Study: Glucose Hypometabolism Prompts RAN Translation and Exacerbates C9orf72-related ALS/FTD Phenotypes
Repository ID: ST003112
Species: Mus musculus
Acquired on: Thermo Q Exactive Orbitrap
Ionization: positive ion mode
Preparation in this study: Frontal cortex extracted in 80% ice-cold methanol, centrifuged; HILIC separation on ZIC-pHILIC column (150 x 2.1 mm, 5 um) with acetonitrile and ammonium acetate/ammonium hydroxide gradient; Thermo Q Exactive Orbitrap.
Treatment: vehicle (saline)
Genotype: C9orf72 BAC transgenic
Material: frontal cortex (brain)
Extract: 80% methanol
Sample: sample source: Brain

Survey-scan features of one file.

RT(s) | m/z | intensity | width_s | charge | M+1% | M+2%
614 | 130.044 | 6.8e5 | 15 | - | - | -
614 | 500.167 | 4.9e5 | 9 | - | - | -
615 | 104.070 | 2.2e8 | 13 | 1 | 5 | -
615 | 87.044 | 1.6e7 | 18 | 1 | 5 | -
615 | 128.070 | 3.8e6 | 21 | 1 | 7 | -
615 | 522.119 | 3.7e6 | 9 | 1 | 18 | 16
615 | 229.084 | 2.3e6 | 11 | 1 | 8 | 5
615 | 647.133 | 1.3e6 | 9 | 1 | 20 | 20
615 | 108.011 | 9.0e5 | 12 | - | - | -
615 | 604.127 | 9.0e5 | 9 | 1 | 20 | 20
615 | 105.067 | 8.8e5 | 15 | - | - | -
615 | 772.147 | 6.8e5 | 9 | 1 | 23 | 34
615 | 147.085 | 5.8e5 | 15 | - | - | -
617 | 126.022 | 2.6e8 | 13 | 1 | 2 | 5
617 | 251.036 | 2.2e7 | 11 | 1 | 4 | 9
617 | 86.060 | 1.4e7 | 14 | 1 | 5 | -
617 | 114.066 | 7.4e6 | 20 | - | - | -
617 | 501.064 | 2.1e6 | 9 | 1 | 9 | 20
617 | 127.021 | 2.0e6 | 13 | - | - | -
617 | 479.113 | 1.9e6 | 9 | 1 | 11 | 12
617 | 127.019 | 9.4e5 | 13 | - | - | -
617 | 897.162 | 4.2e5 | 8 | 1 | 31 | 37
618 | 167.048 | 2.5e7 | 13 | 1 | 4 | 5
618 | 143.048 | 1.1e7 | 14 | 1 | 2 | 5
618 | 376.050 | 3.6e6 | 9 | 1 | 8 | 12
618 | 104.067 | 1.4e6 | 21 | - | - | -
618 | 626.078 | 9.3e5 | 9 | 1 | 22 | 29
618 | 518.091 | 7.6e5 | 9 | 1 | 17 | 18
618 | 393.076 | 5.7e5 | 9 | - | - | -
618 | 127.086 | 5.2e5 | 21 | - | - | -
619 | 148.003 | 1.2e6 | 20 | - | - | -
620 | 371.314 | 5.3e5 | 579 | - | - | -
621 | 86.060 | 1.1e7 | 11 | - | - | -
621 | 114.091 | 1.2e6 | 31 | - | - | -
623 | 274.091 | 8.7e5 | 11 | 1 | 16 | -
623 | 170.057 | 8.4e5 | 10 | - | - | -
624 | 310.112 | 2.4e6 | 11 | 1 | 12 | 3
624 | 292.101 | 5.7e5 | 11 | 1 | 16 | -
625 | 132.101 | 7.2e5 | 47 | - | - | -
626 | 104.070 | 1.0e8 | 10 | - | - | -
627 | 81.044 | 8.4e5 | 7 | - | - | -
630 | 118.086 | 1.3e6 | 34 | - | - | -
631 | 118.061 | 5.6e6 | 11 | 1 | 3 | -
631 | 133.060 | 5.3e6 | 11 | 1 | 4 | -
632 | 664.114 | 1.4e6 | 12 | 1 | 23 | 7
632 | 210.087 | 8.9e5 | 12 | 1 | 9 | -
633 | 227.113 | 3.2e7 | 12 | 1 | 10 | 1
633 | 76.039 | 1.4e6 | 11 | 1 | 2 | -
633 | 228.110 | 4.6e5 | 12 | - | - | -
633 | 249.095 | 4.1e5 | 11 | - | - | -
635 | 81.044 | 8.8e5 | 6 | - | - | -
635 | 95.060 | 4.5e5 | 149 | - | - | -
635 | 106.049 | 4.1e5 | 4 | - | - | -
636 | 83.060 | 3.0e6 | 20 | - | - | -
636 | 123.055 | 1.3e6 | 43 | - | - | -
636 | 144.982 | 1.1e6 | 21 | 1 | 4 | 45
636 | 233.112 | 8.3e5 | 10 | 1 | 12 | -
637 | 216.062 | 1.9e7 | 11 | 1 | 6 | 1
637 | 238.044 | 1.3e6 | 11 | 1 | 7 | -
637 | 176.102 | 8.8e5 | 5 | - | - | -
637 | 198.052 | 6.6e5 | 11 | 1 | 5 | -
638 | 431.117 | 6.4e5 | 7 | 1 | 10 | -
641 | 112.087 | 4.9e5 | 122 | - | - | -
642 | 106.049 | 8.1e6 | 6 | 1 | 4 | -
642 | 261.143 | 7.1e6 | 11 | 1 | 11 | 1
642 | 163.132 | 4.2e6 | 84 | - | - | -
642 | 399.143 | 4.1e6 | 13 | 1 | 15 | 4
642 | 81.045 | 8.1e5 | 5 | - | - | -
644 | 130.159 | 1.4e6 | 14 | - | - | -
644 | 452.215 | 5.4e5 | 10 | 1 | 18 | -
646 | 241.128 | 6.0e7 | 10 | 1 | 11 | 1
646 | 156.076 | 2.8e7 | 12 | 1 | 7 | 1
646 | 106.049 | 9.7e6 | 6 | 1 | 3 | 1
646 | 176.102 | 5.3e6 | 7 | 1 | 6 | -
646 | 223.118 | 2.1e6 | 10 | 1 | 10 | -
646 | 118.086 | 1.5e6 | 13 | - | - | -
646 | 159.076 | 1.3e6 | 8 | 1 | 5 | -
646 | 110.071 | 1.3e6 | 10 | 1 | 9 | -
646 | 242.126 | 7.7e5 | 11 | - | - | -
646 | 224.102 | 7.2e5 | 8 | 1 | 10 | -
647 | 194.047 | 7.3e5 | 10 | - | - | -
648 | 83.060 | 3.3e6 | 13 | - | - | -
648 | 426.046 | 2.4e6 | 13 | 1 | 13 | 3
648 | 114.091 | 1.1e6 | 8 | - | - | -
648 | 424.194 | 5.7e5 | 7 | 1 | 17 | -
649 | 559.156 | 2.7e6 | 13 | 1 | 21 | 5
649 | 637.133 | 4.5e5 | 13 | 1 | 23 | -
650 | 136.061 | 1.3e6 | 19 | - | - | -
650 | 388.340 | 4.1e5 | 482 | - | - | -
652 | 348.069 | 5.7e7 | 13 | 1 | 11 | 2
652 | 395.159 | 5.8e5 | 14 | 1 | 18 | -
652 | 184.059 | 4.4e5 | 12 | - | - | -
653 | 531.134 | 1.2e7 | 11 | 1 | 16 | 4
653 | 185.070 | 1.3e6 | 8 | - | - | -
653 | 591.101 | 1.0e6 | 12 | 1 | 24 | 5
653 | 695.130 | 9.4e5 | 11 | 1 | 30 | -
653 | 124.999 | 6.5e5 | 13 | - | - | -
653 | 263.049 | 4.7e5 | 16 | - | - | -
654 | 184.073 | 3.5e8 | 12 | 1 | 5 | 1
654 | 262.049 | 1.5e7 | 16 | 1 | 3 | 3
